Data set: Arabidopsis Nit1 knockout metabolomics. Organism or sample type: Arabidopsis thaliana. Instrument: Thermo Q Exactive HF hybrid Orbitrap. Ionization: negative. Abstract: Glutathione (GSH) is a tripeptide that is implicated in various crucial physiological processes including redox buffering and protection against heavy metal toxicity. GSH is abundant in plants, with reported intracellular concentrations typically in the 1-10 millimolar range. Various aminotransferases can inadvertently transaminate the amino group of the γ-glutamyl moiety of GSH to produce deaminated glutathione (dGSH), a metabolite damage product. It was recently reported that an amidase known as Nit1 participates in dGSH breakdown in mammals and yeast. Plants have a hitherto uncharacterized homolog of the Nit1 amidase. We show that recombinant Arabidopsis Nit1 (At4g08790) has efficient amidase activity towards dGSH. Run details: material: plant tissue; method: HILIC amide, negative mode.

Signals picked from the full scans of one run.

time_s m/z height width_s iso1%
256 275.0412 6.7e5 8 -
256 351.0572 5.5e5 6 -
256 581.1882 5.1e5 4 44
256 88.9867 4.5e5 7 -
256 297.0982 3.5e5 3 -
256 86.7578 2.7e5 7 -
257 83.0126 3.3e6 6 -
257 100.9324 1.1e6 12 -
257 418.1357 4.9e5 6 19
257 86.0316 3.8e5 9 -
257 154.9977 2.6e5 16 -
258 80.9154 1.1e6 2 -
258 120.9953 4.9e5 6 -
258 143.0042 4.7e5 7 -
258 67.0176 3.7e5 6 -
258 837.4836 3.5e5 2 -
258 313.0237 2.9e5 3 -
258 78.9174 1.8e6 3 -
258 100.0028 1.7e6 4 -
258 259.1188 8.3e5 4 8
258 104.0058 6.8e5 20 -
258 68.9969 3.0e5 8 -
258 103.0053 2.9e5 2 -
259 815.5003 1.1e6 4 51
259 142.9673 2.7e5 6 -
259 178.8145 9.5e5 6 -
260 91.0024 1.8e6 3 -
260 176.8165 7.9e5 6 -
260 180.8121 5.4e5 6 -
260 335.0624 3.6e5 5 -
260 80.9155 4.2e6 4 -
260 78.9175 3.8e6 4 -
260 421.0506 1.5e6 2 24
260 222.7645 1.3e6 4 -
260 248.0235 9.3e5 9 -
260 143.0339 7.2e5 5 -
260 224.7626 6.5e5 4 -
260 220.7665 5.6e5 3 -
260 288.9565 4.8e5 2 -
260 627.0726 4.6e5 3 -
260 290.9545 4.0e5 3 -
260 206.7887 3.7e5 3 -
260 68.2356 3.4e5 4 -
260 67.7361 3.2e5 4 -
260 99.0439 2.7e5 3 -
260 135.0441 5.2e5 6 -
260 629.0702 4.2e5 3 -
260 173.0514 3.1e5 4 -
262 547.1464 3.3e6 7 30
262 325.0779 4.9e5 24 -
262 119.0489 3.2e5 4 -
262 165.0185 2.8e5 13 -
262 399.0936 2.8e5 6 -
263 100.0028 1.7e6 4 -
263 399.0572 2.8e5 4 -
264 345.1193 1.8e6 5 18
264 295.1034 7.5e5 4 16
264 309.1194 4.8e5 7 -
264 259.1188 3.1e5 6 -
264 577.1567 3.1e5 4 22
264 299.1139 2.7e5 6 -
266 147.0653 1.9e6 11 -
266 91.0024 1.9e6 9 -
267 122.9746 1.5e6 2 -
267 100.0028 1.4e6 5 -
267 89.0232 1.1e6 9 -
267 115.0025 6.5e5 7 -
267 163.0603 4.5e5 17 -
267 195.0505 3.3e5 11 -
267 361.1509 3.0e5 6 25
267 71.0125 2.2e6 5 -
267 209.0663 7.1e5 8 -
267 149.0445 3.2e5 13 -
268 122.9746 1.3e6 5 -
268 326.0728 2.6e5 6 -
268 309.0830 1.3e6 5 12
270 521.2034 1.2e6 5 26
271 160.0606 1.2e6 4 6
271 142.0499 1.0e6 5 8
271 584.1990 4.4e5 5 26
271 567.2092 4.3e5 8 30
271 353.8586 3.8e5 8 -
271 98.0235 2.4e5 5 -
271 100.9324 7.3e5 3 -
273 197.8074 1.0e6 6 -
273 117.0182 9.3e5 2 -
273 195.8103 7.6e5 7 -
273 160.8411 7.2e5 13 -
273 162.8382 7.0e5 13 -
273 199.8045 4.7e5 7 -
273 351.8615 4.1e5 8 -
273 315.8846 2.8e5 9 -
273 179.0377 2.7e5 16 -
273 132.8668 1.5e6 11 -
273 299.0774 1.3e6 5 13
273 444.1371 1.0e6 6 17
273 189.8574 5.6e5 12 -
273 186.1129 3.0e5 18 -
273 190.9279 2.8e5 18 -
274 581.1886 4.3e5 4 -
274 146.9376 2.5e5 17 -
275 323.0984 1.2e6 6 10
275 565.1934 5.0e5 4 -
275 94.0286 2.5e5 5 -
275 311.1350 2.6e6 7 13
275 146.9650 7.8e5 8 -
275 291.0724 6.5e5 13 15
275 162.9390 4.0e5 10 -
275 321.0829 2.6e5 6 -
275 263.0158 2.6e5 16 -
276 187.8604 8.2e5 12 -
276 211.0279 3.5e5 4 -
276 100.0030 7.4e5 2 -
276 72.9919 6.9e5 3 -
277 89.0231 6.7e5 5 -
277 214.8796 5.4e5 11 -
277 167.0553 2.1e6 4 6
277 147.0653 1.4e6 5 -
277 134.8640 1.1e6 24 -
277 322.0935 5.1e5 9 -
277 519.1878 3.0e5 4 27
278 171.0655 2.8e5 7 -
278 137.0234 2.6e5 5 -
279 136.8621 6.1e5 24 -
279 83.0125 3.2e6 3 -
279 147.0289 1.7e6 2 -
279 130.0498 3.1e5 2 -
279 321.0638 2.4e5 3 -
280 122.9746 2.3e6 6 -
280 313.0568 4.6e5 10 -
280 263.0563 3.7e5 3 -
280 60.9918 2.8e5 3 -
280 117.0182 8.9e5 13 -
281 208.9854 3.9e6 5 9
281 147.0289 3.3e6 3 4
281 101.0232 3.1e6 5 2
281 124.9869 2.2e6 3 -
281 385.1505 2.2e6 3 19
281 115.0025 1.9e6 6 -
281 87.0074 1.9e6 5 -
281 73.0282 1.8e6 5 -
281 275.0411 1.7e6 3 -
281 287.0045 1.6e6 3 -
281 72.9918 1.4e6 8 -
281 63.5035 1.1e6 7 -
281 391.0330 9.9e5 3 -
281 325.1142 9.5e5 7 -
281 155.0341 9.4e5 5 -
281 100.9324 8.7e5 12 -
281 182.9693 8.4e5 4 -
281 86.7561 8.2e5 4 -
281 127.0026 7.8e5 4 -
281 322.0781 7.4e5 6 -
281 226.1082 7.4e5 7 -
281 545.1308 7.2e5 3 32
281 163.0061 7.2e5 3 -
281 357.1194 6.8e5 9 -
281 88.9867 6.6e5 4 -
281 116.9274 6.6e5 8 -
281 63.5045 6.2e5 7 -
281 256.0463 6.2e5 4 -
281 418.1357 6.1e5 4 -
281 245.0068 6.0e5 8 -
281 400.9448 5.9e5 5 -
281 174.0155 5.6e5 3 -
281 256.9705 5.3e5 3 -
281 68.9968 5.2e5 5 -
281 166.9952 4.8e5 3 -
281 170.9928 4.6e5 4 -
281 86.7578 4.6e5 3 -
281 240.9965 4.5e5 3 -
281 284.0776 4.5e5 6 -
281 133.0131 4.3e5 6 -
281 67.0175 4.3e5 3 -
281 373.0220 3.9e5 4 -
281 185.0084 3.8e5 3 -
281 130.9975 3.7e5 5 -
281 255.0127 3.4e5 7 -
281 228.9798 3.4e5 4 -
281 154.9977 3.4e5 5 -
281 323.0259 3.2e5 3 -
281 305.0134 3.0e5 3 -
281 189.0034 3.0e5 3 -
281 91.2589 2.8e5 3 -
281 215.0194 2.7e5 3 -
281 154.0136 2.6e5 5 -
281 165.0396 2.6e5 3 -
281 175.8221 2.5e5 3 -
281 228.9291 2.4e5 4 -
281 390.0367 3.4e5 3 -
282 67.0176 3.3e5 3 -
282 359.0988 3.0e5 3 -
283 130.0498 1.2e6 4 -
283 122.0236 5.7e5 4 -
283 88.0391 2.9e5 3 -
283 259.1188 2.7e5 4 -
283 281.0879 1.5e6 7 14
283 330.0832 1.2e6 7 -
283 521.2032 7.8e5 3 -
283 63.9913 2.5e5 12 -
283 115.0693 1.6e6 4 -
284 237.0402 3.9e6 4 11
284 304.0675 1.4e6 5 11
284 132.8667 1.2e6 4 -
284 305.0879 5.4e5 5 22
284 272.0263 3.9e5 5 -
284 367.0631 2.6e5 4 -
284 290.9449 2.6e5 10 -
284 172.9687 2.6e5 4 -
285 414.1046 5.9e5 5 -
285 306.0579 4.9e5 4 -
285 347.0985 4.6e5 5 -
285 301.0929 3.7e5 6 -
285 323.0985 3.1e5 5 -
286 222.0769 1.2e6 5 12
286 74.9897 6.6e5 4 -
286 430.1213 3.6e5 5 -
286 279.0391 3.4e5 3 -
286 113.9902 3.0e5 5 -
286 356.0295 2.4e5 3 -
286 369.1191 2.4e5 3 -
286 243.0622 2.2e6 5 11
286 195.0327 4.2e5 5 -
286 399.0936 4.1e5 3 -
286 197.0563 3.4e5 2 -
286 345.1193 2.8e5 5 -
287 289.0679 1.0e6 5 12
287 194.9963 9.1e5 3 -
287 565.1936 2.8e5 3 -
287 194.1028 2.1e6 7 8
287 312.0953 2.9e5 5 -
288 96.9589 9.0e5 2 -
288 625.2155 2.6e5 6 38
288 119.0271 5.2e5 6 -
288 119.0298 2.6e5 6 -
289 96.9589 1.5e6 3 -
289 556.0663 5.1e5 3 28
289 187.8603 1.0e6 6 -
289 189.8574 6.8e5 6 -
289 234.0989 2.6e5 4 -
290 214.8796 8.9e5 5 -
290 216.8766 3.0e5 5 -
290 241.8988 3.6e5 5 -
290 179.0554 3.5e5 8 -
290 379.1248 3.0e5 6 -
291 197.8074 9.3e5 5 -
291 195.8103 8.4e5 4 -
291 351.8615 7.4e5 6 10
291 315.8846 6.4e5 6 -
291 160.8411 4.7e5 7 -
291 199.8044 4.7e5 4 -
291 317.8816 3.8e5 6 -
291 83.0126 1.2e6 3 -
291 147.0652 1.0e6 7 9
291 100.9324 5.7e5 3 -
291 162.8382 5.1e5 6 -
291 139.0060 2.8e5 2 -
291 124.9869 2.7e5 10 -
292 385.1507 2.6e6 4 21
292 444.1370 1.2e6 2 20
292 132.8667 1.1e6 5 -
292 134.8640 7.9e5 5 -
292 72.9918 5.4e5 5 -
292 399.0936 3.4e5 2 -
292 136.8621 3.1e5 5 -
292 245.0068 2.5e5 5 -
292 212.0747 3.8e6 40 12
292 122.0317 4.0e5 2 -
293 115.0025 1.2e6 1 -
293 335.1351 3.6e5 5 -
294 311.1351 1.3e6 6 -
295 71.0125 3.4e6 2 -
295 115.0025 2.4e6 4 4
295 147.0652 8.7e5 10 -
295 100.0028 7.2e5 4 -
295 72.9918 4.7e5 23 -
295 614.1736 4.5e5 4 28
295 381.0830 3.9e5 6 -
295 113.9902 2.6e5 4 -
295 429.0677 3.8e6 3 18
295 551.1778 3.1e6 4 28
295 352.1041 9.1e5 8 22
295 105.0181 6.1e5 7 -
295 139.0503 4.3e5 5 -
295 161.0081 4.0e5 2 -
295 389.1244 3.5e5 4 15
295 219.0296 2.8e5 3 -
296 239.0771 3.4e6 4 10
296 91.0024 1.9e6 21 -
296 100.9324 5.8e5 4 -
297 469.0813 1.3e6 3 24
297 122.9746 9.0e5 7 -
297 281.0702 3.2e5 3 -
297 197.0119 2.5e5 2 -
298 161.0083 3.5e6 4 6
298 103.0025 1.8e6 7 -
298 381.0316 8.9e5 4 15
298 640.1531 6.8e5 3 38
298 163.0239 4.9e5 10 -
298 767.1689 4.5e5 3 49
298 165.0760 4.4e5 5 9
298 291.0723 3.8e5 8 -
298 623.1626 3.5e5 3 33
298 581.1886 3.1e5 3 33
298 224.0231 2.5e6 5 7
298 145.0132 1.3e6 2 -
298 414.0351 7.0e5 4 13
298 430.1214 7.0e5 3 17
298 351.9805 6.5e5 3 15
298 335.9856 6.4e5 4 13
298 139.0060 5.2e5 3 -
298 329.0186 3.1e5 3 -
298 173.0447 2.6e5 11 -
299 416.1058 1.9e6 4 20
299 324.9453 4.3e5 3 -
299 288.9295 4.2e5 4 -
299 117.0182 3.6e6 3 -
300 194.1028 2.1e6 5 9
301 100.9324 5.8e5 4 -
301 625.2152 2.7e5 4 30
301 556.0661 1.3e6 3 16
301 119.0270 7.8e5 3 -
301 119.0298 3.9e5 3 -
301 480.1008 3.5e5 3 -
302 96.9588 3.6e6 3 -
302 197.8073 1.6e6 2 -
302 195.8103 1.3e6 2 -
302 315.8846 7.2e5 2 -
302 100.9324 5.7e5 5 -
302 542.0499 3.9e5 2 -
302 234.0989 3.6e5 4 -
302 134.8936 2.5e5 3 -
302 103.0024 1.1e6 3 -
302 199.8044 7.4e5 2 -
302 351.8615 6.1e5 4 -
302 353.8585 5.8e5 4 -
302 317.8815 3.7e5 3 -
303 181.0135 3.6e6 4 9
303 551.1776 2.8e6 4 31
303 215.0921 3.5e5 3 -
304 75.0074 3.9e5 1 -
304 224.0046 3.4e5 14 -
304 132.8667 1.4e6 6 -
304 145.0132 1.4e6 15 -
304 134.8640 1.1e6 6 -
304 614.1734 6.5e5 3 28
304 100.0028 6.2e5 16 -
304 136.8621 4.4e5 6 -
304 581.1885 4.2e5 4 -
304 242.0153 4.1e5 14 -
304 355.1037 2.8e5 5 -
304 214.9961 2.8e5 8 -
305 91.0025 1.9e6 3 3
305 146.9649 2.7e5 5 -
306 103.0024 2.2e6 3 -
306 399.1696 1.6e6 5 19
306 277.0202 1.4e6 4 12
306 75.0074 1.2e6 2 -
306 640.1531 1.2e6 4 34
306 381.1153 6.2e5 5 -
306 354.0964 3.6e5 5 -
306 114.0549 3.4e5 5 -
306 422.1308 2.9e5 3 -
306 339.0725 2.7e5 5 -
306 681.1683 2.6e5 2 24
306 318.1195 1.1e6 5 14
306 278.0670 2.9e5 6 -
306 613.1339 2.8e5 4 32
306 623.1627 2.8e5 5 -
307 577.1570 3.5e6 4 30
307 156.0656 1.2e6 6 -
308 111.0076 3.9e6 7 -
308 261.0253 1.7e6 5 11
308 83.0126 7.1e5 8 -
308 96.9588 7.0e5 2 -
308 406.1357 4.6e5 3 19
308 379.1247 3.3e5 6 17
308 297.1192 4.2e6 3 13
308 319.0307 6.3e5 4 11
309 112.9868 2.7e6 6 -
309 197.8074 2.5e6 4 -
309 195.8103 1.9e6 2 -
309 199.8044 1.1e6 4 -
309 351.8614 9.6e5 5 -
309 542.0507 8.4e5 2 19
309 353.8585 8.2e5 7 -
309 281.0702 4.4e5 3 -
309 115.5231 4.3e5 3 -
309 355.8554 2.9e5 4 -
310 216.8766 3.8e5 15 -
311 111.0076 2.6e6 6 -
311 189.8574 1.3e6 15 -
311 421.1653 1.0e6 3 18
311 317.8816 6.3e5 11 -
312 160.8411 9.3e5 14 -
312 100.9324 7.3e5 6 -
312 239.0771 6.2e5 5 -
312 477.2616 4.3e5 3 17
312 164.8352 3.3e5 11 -
313 301.0202 1.8e6 4 12
